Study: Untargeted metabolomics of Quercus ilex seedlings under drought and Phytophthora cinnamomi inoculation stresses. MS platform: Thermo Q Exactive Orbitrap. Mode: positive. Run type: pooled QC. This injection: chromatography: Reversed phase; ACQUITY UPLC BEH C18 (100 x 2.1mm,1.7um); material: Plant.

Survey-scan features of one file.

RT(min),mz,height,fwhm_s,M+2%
8.20,453.3355,1.3e7,3,6
8.20,205.1583,2.7e6,3,-
8.20,341.2657,1.9e6,10,-
8.20,471.3461,1.7e6,3,-
8.20,231.1351,1.4e6,3,-
8.21,489.3566,5.7e6,3,-
8.21,261.1820,3.4e6,3,-
8.22,383.2761,1.0e7,3,2
8.22,325.2731,2.1e6,3,-
8.24,279.1926,2.4e6,5,-
8.25,513.2296,4.0e6,3,4
8.27,259.0936,1.7e6,3,-
8.28,125.9860,8.0e6,23,-
8.28,203.1791,6.4e6,4,-
8.29,251.1612,2.3e6,3,-
8.29,211.1689,1.6e6,3,-
8.29,193.1584,1.5e6,3,-
8.31,531.3493,4.0e6,5,5
8.34,140.0679,1.8e6,68,-
8.35,276.2681,9.4e6,3,-
8.35,555.2766,4.7e6,3,-
8.35,221.1895,1.4e6,13,-
8.36,134.9962,9.5e6,15,-
8.36,311.2187,1.4e6,3,-
8.38,367.2812,1.1e7,3,2
8.39,125.9860,8.1e6,9,-
8.39,170.0960,1.3e6,5,-
8.42,529.3336,4.5e6,4,-
8.42,142.0347,2.7e6,110,18
8.42,291.2677,1.4e6,5,-
8.43,249.1456,2.7e6,3,-
8.43,537.2660,1.6e6,3,-
8.43,249.1092,3.0e6,3,-
8.44,341.2659,2.3e6,4,-
8.45,847.1829,6.7e6,3,15
8.45,825.2011,6.2e6,3,16
8.45,165.0544,2.9e6,3,-
8.45,203.1063,2.2e6,3,-
8.45,221.1168,1.4e6,3,-
8.46,365.1629,1.5e6,3,-
8.46,432.0775,1.3e6,3,-
8.46,161.0957,3.1e6,3,-
8.46,183.0649,1.7e6,3,-
8.47,279.0987,1.4e6,3,-
8.47,425.2501,1.7e6,6,-
8.48,415.2105,3.3e6,3,-
8.48,191.1426,2.9e6,3,-
8.49,437.1925,7.9e6,3,4
8.49,432.2372,2.0e6,3,-
8.49,521.2711,2.0e6,4,-
8.50,253.0742,2.6e6,3,-
8.50,275.2001,2.2e6,3,-
8.51,123.1165,3.4e6,3,-
8.51,673.3911,2.8e6,3,12
8.51,497.2136,1.4e6,2,-
8.52,181.1219,2.0e6,3,-
8.52,167.0700,1.9e6,3,-
8.53,245.1144,9.0e6,3,-
8.53,105.0333,3.4e6,3,-
8.54,293.2833,2.6e6,4,-
8.54,125.9860,7.6e6,2,-
8.54,347.3149,1.9e6,4,-
8.58,365.2655,1.9e6,15,-
8.58,275.1612,1.7e6,4,-
8.60,527.3179,2.4e6,3,-
8.60,205.1947,1.5e6,3,-
8.61,555.2765,5.0e6,3,5
8.61,253.1405,4.3e6,3,-
8.61,203.1791,3.5e6,6,-
8.61,231.1586,2.3e6,3,-
8.61,825.2011,4.9e6,3,13
8.61,847.1828,3.9e6,3,15
8.62,129.1271,1.5e6,3,-
8.63,299.1613,5.4e6,3,-
8.63,221.1168,2.7e6,3,-
8.63,277.1793,1.8e6,3,-
8.63,294.2059,1.6e6,2,-
8.64,111.1166,2.2e6,3,-
8.64,125.9860,8.0e6,11,-
8.64,199.1689,2.5e6,3,-
8.66,261.1821,9.1e6,3,-
8.66,221.1895,2.3e6,3,-
8.67,553.2608,1.3e6,3,-
8.68,172.1692,3.5e6,3,-
8.68,194.1512,1.5e6,3,-
8.69,263.1976,2.6e6,3,-
8.69,527.2452,5.1e6,3,5
8.70,134.9962,1.0e7,18,-
8.70,309.2782,1.7e6,4,-
8.71,274.2735,2.0e6,3,-
8.71,673.3910,2.3e6,2,-
8.72,369.2968,7.4e6,3,-
8.72,135.0798,2.1e6,1,-
8.73,347.3149,2.1e6,3,-
8.73,446.2527,8.7e6,3,5
8.73,476.2632,5.7e6,3,5
8.73,460.2683,4.8e6,4,5
8.73,462.2476,4.0e6,3,-
8.73,444.2371,2.5e6,3,-
8.73,783.5000,1.5e6,3,15
8.74,125.9860,7.9e6,2,-
8.74,119.0851,5.5e6,3,-
8.74,846.4405,5.2e6,3,17
8.74,135.0800,4.4e6,3,-
8.74,499.1628,3.8e6,3,-
8.74,458.2526,1.8e6,3,-
8.74,474.2840,5.9e6,3,5
8.74,243.0955,5.5e6,3,-
8.74,867.3695,3.2e6,3,22
8.74,281.1378,3.2e6,3,-
8.74,488.2995,1.8e6,3,-
8.74,247.5956,1.8e6,2,-
8.76,290.2837,4.0e6,3,-
8.78,423.2344,1.9e6,3,-
8.78,487.3406,1.7e6,3,-
8.78,469.3303,1.6e6,3,-
8.78,812.4773,1.4e6,3,-
8.79,817.4327,3.7e6,3,-
8.79,84.9594,1.2e7,95,-
8.79,134.9962,1.0e7,12,-
8.81,249.1456,2.3e6,2,-
8.81,227.1636,2.1e6,3,-
8.81,419.2394,1.4e6,3,-
8.82,263.1976,1.9e6,7,-
8.82,239.2000,1.6e6,4,-
8.83,521.2710,4.8e6,2,-
8.83,309.2782,1.8e6,3,-
8.83,359.2184,1.9e6,3,-
8.84,814.4931,5.7e6,3,13
8.84,291.2675,1.5e6,3,-
8.84,513.3386,1.4e6,2,-
8.84,489.3565,1.2e7,3,5
8.84,471.3459,7.3e6,3,6
8.84,635.4141,5.2e6,3,10
8.84,296.2191,4.8e6,3,-
8.84,881.4187,3.1e6,3,16
8.84,797.4666,2.9e6,3,14
8.84,261.1820,2.8e6,4,-
8.84,228.1954,2.3e6,2,-
8.84,205.1583,1.8e6,3,-
8.84,819.9502,1.6e6,3,-
8.84,468.3286,1.5e6,2,-
8.85,200.2369,1.1e7,3,-
8.86,537.2659,8.2e6,7,6
8.86,297.1820,1.4e6,3,-
8.89,125.9860,8.1e6,20,-
8.89,459.4873,2.3e6,2,-
8.89,252.2292,1.5e6,3,-
8.90,817.4327,2.5e6,2,-
8.91,487.3407,1.7e6,3,-
8.91,469.3302,1.5e6,3,-
8.92,249.1819,2.7e6,3,-
8.92,814.4931,5.8e6,3,12
8.92,881.4186,3.1e6,3,16
8.92,671.3751,2.3e6,3,-
8.93,489.3565,1.1e7,3,7
8.93,294.2059,9.8e6,2,-
8.93,221.1168,8.1e6,2,-
8.93,471.3460,6.2e6,3,6
8.93,635.4140,4.6e6,3,8
8.93,539.2821,4.3e6,3,-
8.93,277.1793,2.5e6,2,-
8.93,797.4667,2.4e6,3,13
8.93,819.9503,1.3e6,2,-
8.93,325.2707,2.3e6,4,-
8.93,161.0957,1.3e6,3,-
8.94,532.3106,2.3e6,3,-
8.96,851.3960,1.4e6,2,17
8.97,354.2842,7.1e6,2,-
8.97,415.2106,6.7e6,3,5
8.97,359.2396,6.6e6,2,-
8.97,149.0958,5.2e6,3,-
8.97,453.1663,2.2e6,3,-
8.99,657.3958,4.7e6,3,10
8.99,668.4354,1.9e6,3,9
8.99,735.3613,1.5e6,2,-
9.01,303.1949,1.5e6,3,-
9.01,84.9594,1.3e7,8,-
9.01,249.1819,4.1e6,3,-
9.02,117.9890,1.7e6,90,-
9.03,671.3752,4.8e6,2,-
9.03,333.2029,2.0e6,4,-
9.03,383.2760,5.0e6,2,-
9.03,90.9764,3.4e6,53,-
9.03,351.2289,2.0e6,3,31
9.03,140.0679,1.8e6,19,-
9.03,373.2109,1.6e6,2,32
9.05,241.1768,2.9e6,3,-
9.05,241.2156,2.8e6,3,-
9.05,102.1275,2.6e6,108,-
9.06,263.1976,3.3e6,3,-
9.06,74.0962,3.6e6,96,-
9.07,134.9962,1.1e7,8,-
9.07,292.2240,1.7e6,4,-
9.07,88.1118,1.5e6,86,-
9.08,267.1563,1.4e6,2,-
9.08,453.3351,8.8e6,2,4
9.08,489.3563,5.1e6,2,-
9.08,471.3460,2.7e6,2,-
9.08,668.4353,2.4e6,2,-
9.08,735.3616,2.0e6,3,-
9.09,539.2815,3.2e6,3,-
9.09,84.9594,1.1e7,2,-
9.09,272.2583,2.2e6,3,-
9.10,212.2366,4.2e6,3,-
9.10,134.0960,2.6e6,3,-
9.10,301.8065,2.2e6,2,-
9.10,301.7374,1.4e6,4,-
9.10,76.3243,1.8e6,2,-
9.10,76.1993,1.4e6,3,-
9.11,91.0522,5.2e6,3,-
9.11,76.0735,5.0e6,2,-
9.11,721.5842,4.5e6,2,22
9.11,79.0751,3.0e6,3,-
9.11,803.4535,2.8e6,3,-
9.11,553.2976,1.8e6,3,-
9.11,306.8236,2.0e6,2,-
9.11,269.1715,1.6e6,3,-
9.12,74.0962,3.0e6,1,-
9.12,235.1688,5.7e6,3,-
9.14,331.1871,1.9e6,2,-
9.15,84.9594,1.3e7,4,-
9.15,299.1613,1.0e7,2,-
9.15,277.1793,9.0e6,2,-
9.15,338.2660,2.3e6,2,-
9.16,161.0957,1.6e6,3,-
9.16,261.1820,1.4e6,3,-
9.17,511.3384,2.2e6,3,-
9.18,437.1925,4.1e6,3,-
9.20,84.9594,1.3e7,7,-
9.20,369.2967,2.5e6,4,-
9.22,187.0573,6.2e6,45,-
9.22,290.2836,6.4e6,2,-
9.22,249.1844,2.3e6,3,-
9.22,140.0679,1.8e6,22,-
9.23,345.2030,7.7e6,2,-
9.23,323.2211,5.4e6,3,-
9.23,343.2948,4.9e6,2,-
9.23,365.2768,4.3e6,3,-
9.23,281.1718,1.9e6,3,-
9.24,351.2863,5.4e6,3,-
9.24,657.3960,2.2e6,3,-
9.25,453.3354,5.9e6,3,4
9.25,506.3831,2.6e6,3,-
9.25,365.2655,1.6e6,9,-
9.26,219.1739,1.7e6,3,-
9.27,267.1562,3.0e6,3,-
9.27,191.0851,5.1e6,2,-
9.28,437.1926,2.7e6,4,-
9.28,277.1195,1.6e6,3,-
9.29,221.1507,2.0e6,2,-
9.30,803.4537,3.7e6,3,12
9.30,473.3616,1.9e6,3,-
9.31,338.2658,5.2e6,2,-
9.32,478.3206,2.7e6,2,-
9.32,316.2241,2.0e6,3,-
9.33,351.2862,7.0e6,3,3
9.34,293.2833,1.3e6,3,-
9.34,84.9594,1.3e7,4,-
9.35,391.2447,6.2e6,2,-
9.36,249.1845,1.9e6,3,-
9.36,289.1769,1.5e6,3,-
9.37,313.2132,3.0e6,2,-
9.39,203.0522,4.6e6,95,-
9.39,289.1534,3.2e6,2,-
9.39,267.1714,1.9e6,3,-
9.42,318.3149,3.7e6,2,-
9.42,317.1144,2.2e6,2,-
9.42,316.2241,2.1e6,3,-
9.44,450.2033,1.4e6,2,27
9.44,305.2106,8.9e6,2,-
9.44,278.2474,2.0e6,4,-
9.46,351.0986,7.6e6,3,8
9.46,91.0539,2.7e6,2,-
9.46,647.2603,2.0e6,2,-
9.47,318.2397,6.0e6,5,-
9.47,289.1533,1.4e6,2,-
9.48,296.2580,1.9e6,3,-
9.49,281.1719,4.6e6,2,-
9.49,613.2760,3.6e6,3,9
9.49,259.1898,2.1e6,3,-
9.49,93.0544,1.4e6,222,-
9.49,337.2343,1.3e6,3,-
9.50,324.2161,2.9e6,3,-
9.50,347.1958,2.5e6,3,-
9.50,317.1143,1.1e7,3,8
9.50,363.1106,7.1e6,3,-
9.50,338.2316,5.7e6,3,-
9.50,310.2346,3.9e6,3,-
9.50,369.1276,3.0e6,3,-
9.50,395.1370,2.8e6,3,-
9.50,288.2529,2.6e6,3,-
9.50,121.0281,2.6e6,3,-
9.51,310.2004,3.1e6,3,-
9.52,293.2105,3.2e6,3,-
9.52,219.1738,1.4e6,4,-
9.53,315.1924,4.1e6,3,-
9.54,228.2681,4.4e6,3,-
9.56,134.9962,1.2e7,32,-
9.57,383.2033,3.4e6,3,-
9.58,295.1665,1.6e6,2,-
9.59,320.2555,1.2e7,2,-
9.59,280.2630,3.6e6,2,-
9.59,316.2840,2.2e6,3,-
9.59,497.3593,1.8e6,3,-
9.59,222.1824,1.1e7,2,-
9.59,333.1731,1.4e6,3,-
9.62,374.3257,1.4e6,3,-
9.63,311.1257,1.4e6,3,-
9.65,398.2140,2.8e6,4,-
9.66,280.2628,1.7e6,3,-
9.67,136.0213,1.8e6,96,-
9.68,91.0542,3.5e6,2,-
9.68,91.0524,1.9e6,2,-
9.68,83.0814,1.7e6,3,-
9.68,318.2398,1.1e7,4,-
9.68,296.2578,3.6e6,4,-
9.68,647.3388,2.9e6,5,-
9.68,431.2546,2.3e6,2,-
9.68,391.2624,1.7e6,2,-
9.69,235.1661,1.7e6,2,-
9.70,324.2139,3.9e6,2,-
9.70,401.2422,1.8e6,2,30
9.70,172.1328,1.7e6,3,-
9.70,365.2653,2.5e6,2,-
9.72,280.2630,7.5e6,3,-
9.73,315.1925,9.7e6,2,-
9.73,310.2370,5.1e6,2,-
9.73,290.2321,4.6e6,2,-
9.73,231.1586,2.2e6,2,-
9.73,311.1613,1.9e6,2,-
9.73,107.0489,1.4e6,2,-
9.75,268.0820,1.5e6,3,-
9.76,269.2082,6.4e6,2,-
9.77,224.0557,3.2e6,3,9
9.78,295.2248,1.3e6,8,-
9.79,318.2398,3.9e6,3,-
9.79,199.1689,3.8e6,2,-
9.79,304.2477,2.6e6,2,-
9.79,111.1166,1.8e6,2,-
9.80,313.2343,3.2e6,2,-
9.80,310.1684,1.8e6,2,-
9.80,264.1719,1.6e6,2,-
9.80,318.2997,1.3e6,2,-
9.81,324.2140,4.0e6,2,-
9.81,317.2081,1.7e6,3,-
9.81,172.1328,1.6e6,2,-
9.82,315.1561,3.9e6,3,-
9.83,497.3592,4.9e6,3,-
9.83,357.2604,1.9e6,2,-
9.83,319.2238,3.7e6,3,-
9.83,279.2314,3.1e6,3,-
9.84,320.2554,3.8e6,4,-
9.84,401.2865,1.6e6,2,-
9.85,297.2031,6.1e6,2,-
9.85,269.2081,2.6e6,2,-
9.86,309.2030,1.3e7,2,-
9.86,287.2211,3.9e6,2,-
9.86,395.2760,2.1e6,3,-
9.87,425.2136,6.3e6,2,-
9.87,403.2319,1.4e6,2,-
9.88,647.3389,2.7e6,3,9
9.88,499.3748,1.9e6,2,-
9.90,358.1636,1.3e7,2,-
9.90,497.3097,2.1e6,2,-
9.90,335.2571,1.9e6,3,-
9.90,350.1748,1.7e6,2,-
9.91,694.3997,7.0e6,2,9
9.91,393.3075,2.7e6,2,-
9.91,371.3260,2.3e6,2,-
9.91,363.1923,1.4e6,2,-
9.92,284.3307,6.5e6,3,-
9.92,449.2864,1.5e6,2,-
9.93,322.2711,3.6e6,2,-
9.94,298.3463,1.7e6,3,-
9.94,493.3125,1.4e6,2,-
9.94,394.3284,2.2e6,2,-
9.95,338.2678,1.7e6,2,-
9.95,107.0489,1.0e7,2,-
9.95,195.1014,5.1e6,2,-
9.95,345.1820,5.0e6,2,8
9.95,251.1637,4.6e6,2,-
9.95,149.0594,2.4e6,2,-
9.95,336.2523,1.6e6,1,-
9.95,371.1619,1.5e6,10,-
9.95,280.2243,1.4e6,2,-
9.96,350.2295,2.2e6,2,-
9.96,194.1145,1.4e6,2,-
9.98,591.2706,4.7e6,4,10
9.98,499.3752,1.3e6,3,-
9.98,397.2917,5.3e6,3,-
9.99,518.3232,7.0e6,2,6
9.99,298.2736,3.6e6,3,-
9.99,540.3051,3.2e6,2,-
9.99,278.6388,3.0e6,2,-
9.99,280.2631,3.0e6,3,-
9.99,104.1067,1.7e6,2,-
10.00,353.2680,1.3e7,2,3
10.00,358.1636,9.1e6,2,-
10.00,694.3998,4.5e6,2,11
